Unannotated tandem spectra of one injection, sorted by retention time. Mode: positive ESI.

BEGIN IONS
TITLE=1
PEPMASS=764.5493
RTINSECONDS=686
764.548 100
763.034 2
762.888 2
762.537 4
762.225 2
762.025 2
761.871 1
761.775 2
761.537 4
761.289 3
761.022 2
760.928 2
754.719 1
751.519 2
750.520 2
747.042 1
746.774 2
226.959 3
END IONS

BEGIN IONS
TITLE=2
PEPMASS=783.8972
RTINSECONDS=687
783.898 100
782.221 1
781.896 2
781.554 2
780.933 1
780.891 1
780.804 1
780.550 2
766.037 1
765.789 2
765.543 3
765.287 3
765.216 1
765.039 3
764.885 2
764.547 3
764.208 2
226.959 1
END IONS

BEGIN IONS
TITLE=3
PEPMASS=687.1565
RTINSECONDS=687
687.158 100
685.457 16
685.361 1
685.237 6
684.987 8
684.735 9
684.555 1
684.484 7
684.417 1
684.156 1
669.980 1
669.151 1
668.817 3
668.481 7
668.143 11
667.810 24
667.476 29
226.957 1
END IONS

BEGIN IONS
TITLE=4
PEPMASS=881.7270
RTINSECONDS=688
881.729 100
879.607 1
879.111 1
878.951 1
878.856 1
878.624 1
857.285 1
856.949 2
856.618 2
856.281 1
311.305 1
226.959 1
END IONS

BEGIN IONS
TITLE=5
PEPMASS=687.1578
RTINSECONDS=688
687.159 100
685.454 8
685.239 4
684.986 7
684.735 9
684.489 6
684.246 1
684.000 1
668.811 1
668.481 3
668.145 7
667.810 11
667.474 12
409.283 1
389.265 1
226.959 1
END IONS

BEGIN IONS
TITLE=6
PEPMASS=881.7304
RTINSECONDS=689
881.729 100
879.952 1
879.619 1
879.282 1
879.115 1
878.869 1
878.631 1
861.285 1
860.948 1
857.281 1
856.949 1
856.620 2
856.284 1
311.303 1
265.971 1
226.959 1
END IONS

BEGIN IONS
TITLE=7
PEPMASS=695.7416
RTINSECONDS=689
695.743 100
693.595 13
693.495 14
693.277 6
693.160 6
692.821 7
692.728 4
692.493 8
692.239 8
681.477 6
681.263 4
563.394 5
447.310 5
389.265 4
226.960 20
216.930 6
158.973 5
END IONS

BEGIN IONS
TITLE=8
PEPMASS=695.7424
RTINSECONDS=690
695.743 100
693.592 15
693.494 9
693.230 5
693.168 7
692.986 4
692.877 6
692.822 7
692.489 8
679.478 6
667.811 4
505.353 4
496.344 4
447.306 8
409.281 4
226.961 23
216.932 7
158.971 7
END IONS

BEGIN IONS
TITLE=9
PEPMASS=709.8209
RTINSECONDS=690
708.087 8
707.886 11
707.749 9
707.685 12
707.504 51
707.251 48
706.999 78
706.749 100
706.497 47
706.179 11
695.995 9
695.738 9
688.160 16
687.825 30
687.492 58
687.156 86
686.823 78
365.146 12
END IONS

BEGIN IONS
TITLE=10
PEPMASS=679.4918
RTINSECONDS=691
677.859 14
677.806 19
677.733 10
677.478 65
677.353 14
677.238 17
677.143 56
676.806 46
676.513 9
661.471 10
467.324 8
447.308 12
409.281 9
366.150 25
365.147 100
337.114 38
226.959 21
132.990 10
END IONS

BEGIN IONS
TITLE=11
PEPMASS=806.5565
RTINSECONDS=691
806.566 6
804.907 11
804.561 7
804.237 5
803.577 10
803.068 6
802.918 8
788.050 6
787.807 9
787.554 15
787.300 16
787.056 19
784.900 16
784.567 40
784.231 72
783.897 100
783.560 88
226.959 12
END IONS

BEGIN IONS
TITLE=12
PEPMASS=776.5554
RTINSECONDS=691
776.546 100
774.557 22
774.298 10
774.230 11
774.077 23
773.882 9
773.583 26
773.289 8
773.219 11
772.882 8
772.783 9
765.290 14
525.367 10
467.324 15
438.306 8
409.282 9
345.251 35
226.959 11
END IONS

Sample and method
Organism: Homo sapiens
Acquired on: impact
Material: feces
Clinical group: type 1 diabetes
Method: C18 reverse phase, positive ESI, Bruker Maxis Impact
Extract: methanol-water (1:1)
Data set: SEED Grants - - Fecal
